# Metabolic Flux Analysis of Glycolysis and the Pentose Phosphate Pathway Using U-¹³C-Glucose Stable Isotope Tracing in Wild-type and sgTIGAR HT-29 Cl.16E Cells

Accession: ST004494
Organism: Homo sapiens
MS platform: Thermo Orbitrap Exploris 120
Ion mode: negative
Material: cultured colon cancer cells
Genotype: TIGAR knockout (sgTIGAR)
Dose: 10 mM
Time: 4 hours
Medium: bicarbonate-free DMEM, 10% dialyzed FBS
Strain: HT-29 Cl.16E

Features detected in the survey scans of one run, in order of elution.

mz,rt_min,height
672.1354,5.34,1.4e6
131.0453,5.34,7.6e5
134.0472,5.34,4.8e5
250.0309,5.34,2.6e5
666.1152,5.34,2.0e5
133.0143,5.35,1.4e6
129.0386,5.35,1.1e6
113.0155,5.35,7.4e5
195.0510,5.35,5.3e5
115.0221,5.35,3.7e5
811.1613,5.35,2.8e5
133.0521,5.35,1.8e6
831.1375,5.35,1.1e6
836.1538,5.35,7.8e5
314.1189,5.35,6.6e5
308.0987,5.35,5.8e5
421.1576,5.35,4.9e5
858.1353,5.35,4.8e5
316.1256,5.35,3.3e5
863.1521,5.35,1.8e5
840.1673,5.35,1.8e5
170.0345,5.36,8.1e5
853.1187,5.36,7.6e5
231.0986,5.36,7.2e5
135.0405,5.36,6.7e5
809.1550,5.36,5.2e5
173.0091,5.36,5.1e5
814.1717,5.36,4.4e5
115.0221,5.36,4.3e5
114.0188,5.36,4.2e5
521.9835,5.36,4.0e5
530.0864,5.36,3.6e5
841.1705,5.36,3.5e5
227.9606,5.36,3.4e5
175.0159,5.36,3.0e5
835.1503,5.36,3.0e5
129.0194,5.36,3.0e5
156.9965,5.36,2.2e5
813.1678,5.36,2.0e5
1027.1701,5.36,1.9e5
862.1482,5.36,1.7e5
261.0728,5.36,1.7e5
318.0910,5.36,1.6e6
201.0711,5.36,1.3e6
185.9774,5.36,1.1e6
245.9711,5.36,9.3e5
321.1012,5.36,9.1e5
147.0430,5.36,5.8e5
362.0550,5.36,4.6e5
382.1215,5.36,4.6e5
342.0796,5.36,4.1e5
187.9841,5.36,3.7e5
247.9779,5.36,3.7e5
528.0798,5.36,3.6e5
85.0295,5.36,3.5e5
533.0966,5.36,2.8e5
265.1479,5.36,2.7e5
184.9709,5.36,2.7e5
333.0617,5.36,2.5e5
356.0467,5.36,1.9e5
139.9810,5.36,1.9e5
86.0328,5.36,1.8e5
337.0630,5.36,1.6e6
320.0978,5.36,1.5e6
359.0448,5.36,1.0e6
186.9808,5.36,6.8e5
192.0231,5.36,5.5e5
379.1357,5.36,5.3e5
165.9602,5.36,5.2e5
322.1046,5.36,4.8e5
171.0379,5.36,2.9e5
377.0254,5.36,2.9e5
364.0615,5.36,2.8e5
375.0188,5.36,2.7e5
353.0368,5.36,2.6e5
323.1079,5.36,2.2e5
331.0550,5.36,2.1e5
606.8619,5.36,2.1e5
365.0650,5.36,2.1e5
552.0685,5.36,1.9e5
339.0695,5.37,1.6e6
341.0763,5.37,9.3e5
361.0516,5.37,8.0e5
363.0582,5.37,6.3e5
343.0829,5.37,3.3e5
442.0731,5.37,3.1e5
407.0671,5.37,3.1e5
167.9668,5.37,3.0e5
355.0434,5.37,2.8e5
468.1124,5.37,2.5e5
100.0404,5.37,2.1e5
344.0865,5.37,2.0e5
357.0503,5.37,1.9e5
165.0404,5.37,1.9e5
249.9846,5.37,1.9e5
228.0364,5.37,1.8e5
316.0610,5.37,1.8e5
117.0104,5.37,1.8e6
195.0331,5.37,1.3e6
203.0866,5.37,1.3e6
330.0765,5.37,6.5e5
116.0262,5.37,5.2e5
239.0772,5.37,5.1e5
223.0838,5.37,4.9e5
632.2040,5.37,4.2e5
172.0412,5.37,3.5e5
403.5556,5.37,3.2e5
516.0709,5.37,2.6e5
169.0312,5.37,2.3e5
304.0754,5.38,1.1e6
305.0788,5.38,1.1e6
325.0540,5.38,7.6e5
306.0822,5.38,6.9e5
404.5589,5.38,6.3e5
204.0513,5.38,4.0e5
218.0670,5.38,3.5e5
307.0854,5.38,3.4e5
308.0887,5.38,2.8e5
810.1248,5.38,2.6e5
207.0614,5.38,2.4e5
372.9633,5.38,2.4e5
74.0248,5.38,2.2e5
332.0833,5.38,1.7e5
116.0265,5.38,1.0e6
323.0473,5.38,8.5e5
345.0291,5.38,6.4e5
197.0399,5.38,6.0e5
347.0359,5.38,5.4e5
72.0172,5.38,4.8e5
327.0607,5.38,4.4e5
326.0573,5.38,4.3e5
349.0426,5.38,3.9e5
199.0555,5.38,3.5e5
348.0392,5.38,3.2e5
328.0641,5.38,3.0e5
504.0619,5.38,2.1e5
174.9884,5.38,2.0e5
518.0776,5.38,1.9e5
71.0139,5.39,1.6e6
173.0091,5.39,1.5e6
221.0771,5.39,8.6e5
119.0171,5.39,8.0e5
117.0298,5.39,7.5e5
74.0241,5.39,3.6e5
72.0091,5.39,3.5e5
428.0576,5.39,2.4e5
503.0587,5.39,2.0e5
350.0460,5.39,1.7e5
196.0365,5.39,1.1e6
293.0699,5.39,9.2e5
73.0206,5.39,7.3e5
126.9686,5.39,3.3e5
158.9391,5.39,2.3e5
248.9690,5.39,2.0e5
349.9975,5.39,1.9e5
195.0332,5.40,1.2e6
292.0666,5.40,1.1e6
112.0121,5.40,8.6e5
115.9207,5.40,7.5e5
143.9758,5.40,5.4e5
335.0271,5.40,4.5e5
313.0451,5.40,4.1e5
346.9875,5.40,3.1e5
118.0331,5.40,2.9e5
99.9258,5.40,2.6e5
84.9387,5.40,2.6e5
641.0906,5.40,1.9e5
315.0518,5.40,1.8e5
74.0158,5.40,1.8e5
309.0317,5.40,9.3e5
331.0136,5.40,9.2e5
333.0203,5.40,8.8e5
334.0237,5.40,7.1e5
312.0418,5.40,7.0e5
87.0087,5.40,4.2e5
314.0485,5.40,3.1e5
231.9555,5.40,2.9e5
489.0430,5.40,2.8e5
490.0463,5.40,2.7e5
118.0138,5.40,1.6e6
100.9336,5.40,1.4e6
265.0331,5.40,9.8e5
311.0384,5.40,7.7e5
125.9653,5.40,5.4e5
144.9792,5.40,3.6e5
488.0396,5.40,2.7e5
284.0541,5.40,2.7e5
336.0304,5.40,2.6e5
294.9935,5.40,2.5e5
486.0331,5.40,2.5e5
127.9720,5.40,2.1e5
337.0338,5.40,2.0e5
307.1147,5.41,1.2e6
194.9058,5.41,1.0e6
272.0541,5.41,2.4e5
511.0250,5.41,2.3e5
348.9942,5.41,2.3e5
145.9826,5.41,1.9e5
491.0498,5.41,1.8e5
89.0244,5.41,3.9e5
154.0122,5.41,3.3e5
280.1038,5.42,4.0e5
238.0220,5.42,2.1e5
217.0078,5.43,1.0e6
219.0145,5.43,3.9e5
220.0179,5.43,2.9e5
233.0690,5.43,2.4e5
263.0796,5.43,1.7e5
644.2446,5.43,5.9e5
647.2547,5.43,5.9e5
357.1038,5.43,4.1e5
231.0235,5.43,1.7e5
236.0153,5.44,4.8e5
318.0183,5.44,1.9e5
328.0455,5.44,1.8e5
323.0287,5.44,2.6e5
655.2816,5.44,2.0e5
154.0622,5.45,4.1e5
310.0770,5.45,3.1e5
239.0398,5.46,1.8e5
243.0623,5.46,2.9e5
257.0780,5.47,2.2e5
194.9058,5.48,1.4e6
199.0555,5.48,3.8e5
284.0332,5.48,1.8e5
193.0354,5.48,1.9e5
334.1257,5.50,6.8e5
188.0564,5.51,1.9e5
154.9474,5.51,1.8e5
116.9286,5.52,9.0e5
387.0262,5.53,2.6e5
223.0200,5.53,2.4e5
194.9059,5.53,1.4e6
195.9058,5.54,2.1e5
143.9915,5.54,5.6e5
305.0231,5.54,3.6e5
88.0404,5.54,3.3e5
117.0194,5.54,1.4e6
174.0408,5.54,1.2e6
119.0261,5.54,4.6e5
75.0362,5.55,3.7e5
272.8832,5.55,1.8e5
78.9590,5.56,3.3e5
221.0044,5.57,1.8e5
120.0294,5.57,1.6e6
75.0362,5.57,1.3e6
74.0329,5.57,1.1e6
121.0328,5.57,1.0e6
133.0143,5.57,6.3e5
132.0303,5.57,3.5e5
280.0204,5.57,1.7e5
99.0088,5.58,8.6e5
76.0396,5.58,7.3e5
174.0165,5.58,3.7e5
216.9446,5.58,1.9e5
258.0385,5.58,9.1e5
343.0912,5.58,6.3e5
171.0064,5.58,4.2e5
352.0566,5.58,4.0e5
306.0766,5.58,2.6e5
195.0332,5.59,5.8e5
273.9418,5.59,3.4e5
631.0661,5.59,3.0e5
192.0231,5.59,2.5e5
634.0764,5.59,1.7e6
634.5776,5.59,4.6e5
563.0685,5.59,2.4e5
963.1099,5.59,2.3e5
632.5711,5.59,2.2e5
197.0398,5.59,2.1e5
193.0264,5.59,1.3e6
633.0729,5.59,1.3e6
639.0929,5.59,8.7e5
306.5470,5.59,8.7e5
305.5436,5.59,5.8e5
78.9590,5.59,5.3e5
719.0425,5.59,4.1e5
308.0519,5.59,3.8e5
692.0786,5.59,3.8e5
712.0189,5.59,3.5e5
158.9391,5.59,2.8e5
637.5877,5.59,2.5e5
656.0581,5.59,2.4e5
643.0612,5.59,2.3e5
310.0586,5.59,2.2e5
950.6133,5.59,2.1e5
711.0160,5.59,2.0e5
571.0953,5.59,2.0e5
657.0746,5.59,2.0e5
174.9884,5.59,1.8e5
610.0876,5.60,1.8e6
203.0866,5.60,1.2e6
302.5335,5.60,1.1e6
111.0200,5.60,9.1e5
714.0261,5.60,8.2e5
134.8947,5.60,7.9e5
632.0696,5.60,6.9e5
309.0554,5.60,6.7e5
201.0710,5.60,6.5e5
705.9996,5.60,6.3e5
684.0516,5.60,4.4e5
89.0244,5.60,3.8e5
136.8917,5.60,3.7e5
718.0870,5.60,3.5e5
494.0470,5.60,3.4e5
502.0738,5.60,2.9e5
216.9846,5.60,2.8e5
652.0573,5.60,2.8e5
305.0419,5.60,2.8e5
633.5749,5.60,2.7e5
649.5823,5.60,2.1e5
962.1070,5.60,2.0e5
696.0915,5.60,2.0e5
104.0345,5.60,1.8e5
569.0882,5.60,1.8e5
281.2486,5.60,1.7e5
748.0149,5.60,1.7e5
96.9696,5.60,1.3e6
650.0369,5.60,3.9e5
644.0299,5.60,3.7e5
732.0401,5.60,3.5e5
697.0949,5.60,3.0e5
507.0905,5.60,2.9e5
953.1225,5.60,2.7e5
745.0850,5.60,2.7e5
635.5808,5.60,2.6e5
967.1231,5.60,2.6e5
645.5694,5.60,2.5e5
105.0379,5.60,2.0e5
93.0094,5.60,1.8e5
964.1129,5.60,1.8e5
271.9261,5.61,1.0e6
217.0030,5.61,5.7e5
658.0647,5.61,4.7e5
145.0143,5.61,4.3e5
196.8948,5.61,4.0e5
168.9812,5.61,3.6e5
172.0008,5.61,3.6e5
85.0043,5.61,3.5e5
102.0278,5.61,3.4e5
114.0561,5.61,2.5e5
644.1093,5.61,2.2e5
87.0087,5.61,1.9e5
115.0222,5.61,1.8e5
654.0527,5.61,1.7e5
111.0088,5.61,1.1e6
231.0622,5.61,8.6e5
101.0244,5.61,6.3e5
196.0365,5.61,4.3e5
112.0122,5.61,4.2e5
113.0155,5.61,4.0e5
663.0816,5.61,3.0e5
710.0607,5.61,2.8e5
723.1039,5.61,2.0e5
738.0612,5.61,1.7e5
960.6026,5.61,1.7e5
201.0255,5.62,1.8e6
133.0143,5.62,8.8e5
740.0679,5.62,2.5e5
194.9058,5.62,1.5e6
116.9286,5.62,1.0e6
195.9058,5.62,2.3e5
306.0691,5.63,2.2e5
300.0490,5.63,5.8e5
308.0759,5.63,4.6e5
283.0286,5.64,1.8e5
146.9660,5.65,1.8e6
318.0611,5.65,6.0e5
143.9915,5.65,5.4e5
305.0231,5.65,3.2e5
133.0143,5.65,4.8e5
116.9725,5.65,2.3e5
149.0366,5.66,3.7e5
154.0622,5.66,2.0e5
131.0261,5.67,5.1e5
174.0408,5.67,1.9e5
96.9696,5.67,3.9e5
354.0312,5.67,2.3e5
250.0462,5.67,2.1e5
147.0299,5.68,1.9e6
194.9059,5.68,1.4e6
129.0194,5.68,1.4e6
149.0366,5.68,7.5e5
150.0400,5.68,2.3e5
168.0431,5.68,8.9e5
151.0433,5.68,2.8e5
133.0327,5.68,1.7e5
259.1412,5.68,2.3e5
415.0624,5.69,4.3e5
364.9607,5.69,1.9e5
336.0694,5.69,1.6e6
133.0143,5.69,1.3e6
160.0251,5.69,4.1e5
282.9578,5.69,3.2e5
304.0610,5.69,2.8e5
162.0319,5.69,1.9e5
193.0264,5.70,1.8e6
453.0181,5.70,6.7e5
576.8053,5.70,4.5e5
393.1086,5.70,4.3e5
